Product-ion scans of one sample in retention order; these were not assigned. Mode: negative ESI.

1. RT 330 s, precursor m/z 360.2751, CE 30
s (over 20%) | 344.931

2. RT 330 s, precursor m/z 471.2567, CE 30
s (over 20%) | 471.242

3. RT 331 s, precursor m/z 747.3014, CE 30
s (over 20%) | 173.045, 585.273, 335.076, 411.217, 747.308, 179.036, 367.106, 207.027, 543.117

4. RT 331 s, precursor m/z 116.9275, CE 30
s (over 20%) | 100.926

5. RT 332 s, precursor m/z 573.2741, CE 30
s (over 20%) | 173.043, 381.205

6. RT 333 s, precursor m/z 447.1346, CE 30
s (over 20%) | 447.135, 161.024
m (5 to 20%) | 152.996, 285.209, 133.030

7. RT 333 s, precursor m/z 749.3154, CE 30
s (over 20%) | 173.045, 717.294, 335.077, 513.101, 555.264

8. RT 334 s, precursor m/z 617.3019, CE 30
s (over 20%) | 173.043, 191.055, 411.218, 381.248

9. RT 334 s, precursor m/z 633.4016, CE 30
s (over 20%) | 633.404

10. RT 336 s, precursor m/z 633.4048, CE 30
s (over 20%) | 633.400

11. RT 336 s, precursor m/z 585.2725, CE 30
s (over 20%) | 207.031, 161.025, 173.046, 585.271, 432.516

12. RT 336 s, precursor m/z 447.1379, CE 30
s (over 20%) | 447.135
m (5 to 20%) | 279.236, 161.025
w (up to 5%) | 321.509

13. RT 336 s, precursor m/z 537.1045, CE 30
s (over 20%) | 375.071

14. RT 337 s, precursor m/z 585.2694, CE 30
s (over 20%) | 411.224, 585.271, 163.042

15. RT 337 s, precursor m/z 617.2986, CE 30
s (over 20%) | 191.057, 173.048, 381.084

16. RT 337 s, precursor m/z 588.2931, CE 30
s (over 20%) | 173.045

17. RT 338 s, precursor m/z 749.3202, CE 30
s (over 20%) | 335.073, 717.304, 173.045, 555.262

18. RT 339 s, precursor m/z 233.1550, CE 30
s (over 20%) | 233.155

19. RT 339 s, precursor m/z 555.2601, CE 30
s (over 20%) | 173.046, 177.019, 351.074, 381.207, 133.028

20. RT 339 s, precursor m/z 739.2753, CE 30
s (over 20%) | 535.089, 535.101, 378.963

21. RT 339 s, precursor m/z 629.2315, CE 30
s (over 20%) | 585.268, 629.225, 161.024, 468.174, 313.119

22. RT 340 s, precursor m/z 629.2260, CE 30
s (over 20%) | 585.272, 161.022, 468.179, 629.228

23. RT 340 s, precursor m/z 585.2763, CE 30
s (over 20%) | 173.045, 161.025, 585.270

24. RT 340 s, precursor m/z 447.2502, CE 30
s (over 20%) | 427.656

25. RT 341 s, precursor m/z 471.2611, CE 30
s (over 20%) | 307.083

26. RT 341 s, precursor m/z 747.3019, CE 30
s (over 20%) | 585.273, 173.046, 747.299, 411.216, 135.045, 381.085
m (5 to 20%) | 179.032

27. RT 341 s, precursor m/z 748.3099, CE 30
s (over 20%) | 173.047, 367.110, 174.046, 153.315

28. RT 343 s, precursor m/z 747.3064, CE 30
s (over 20%) | 585.270, 173.045, 381.083, 411.219, 367.100
m (5 to 20%) | 179.035, 107.052

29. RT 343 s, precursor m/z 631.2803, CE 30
s (over 20%) | 587.284, 161.024, 179.034

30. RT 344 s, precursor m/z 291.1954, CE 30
s (over 20%) | 142.486

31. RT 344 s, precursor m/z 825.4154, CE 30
s (over 20%) | 825.418, 783.406

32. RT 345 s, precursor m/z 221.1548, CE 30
s (over 20%) | 221.155

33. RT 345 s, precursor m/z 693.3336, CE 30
s (over 20%) | 397.137, 249.188, 339.051, 235.083
m (5 to 20%) | 436.040

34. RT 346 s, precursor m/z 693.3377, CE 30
s (over 20%) | 397.142, 339.055, 249.184, 268.500

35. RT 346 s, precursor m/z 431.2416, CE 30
s (over 20%) | 145.030

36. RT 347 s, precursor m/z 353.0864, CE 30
s (over 20%) | 191.056

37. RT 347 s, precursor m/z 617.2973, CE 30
s (over 20%) | 173.046, 585.268, 191.055, 323.235

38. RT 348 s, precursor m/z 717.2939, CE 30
s (over 20%) | 555.261, 173.046, 381.207, 179.034, 335.080, 351.073, 177.018, 135.046
m (5 to 20%) | 513.103

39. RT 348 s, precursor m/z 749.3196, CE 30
s (over 20%) | 173.047, 717.287, 335.080, 381.209, 513.106, 587.284
m (5 to 20%) | 555.267, 177.017, 555.245

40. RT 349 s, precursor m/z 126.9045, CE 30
s (over 20%) | 126.905

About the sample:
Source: Ipomoea batatas
Instrument: Shimadzu LCMS-9030
This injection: extract: 80% methanol; material: leaves; method: reversed-phase C18, negative mode, Shimadzu LCMS-9030 qTOF; strain: Jane; number: 4; sample source: leaves Biological Replication
Data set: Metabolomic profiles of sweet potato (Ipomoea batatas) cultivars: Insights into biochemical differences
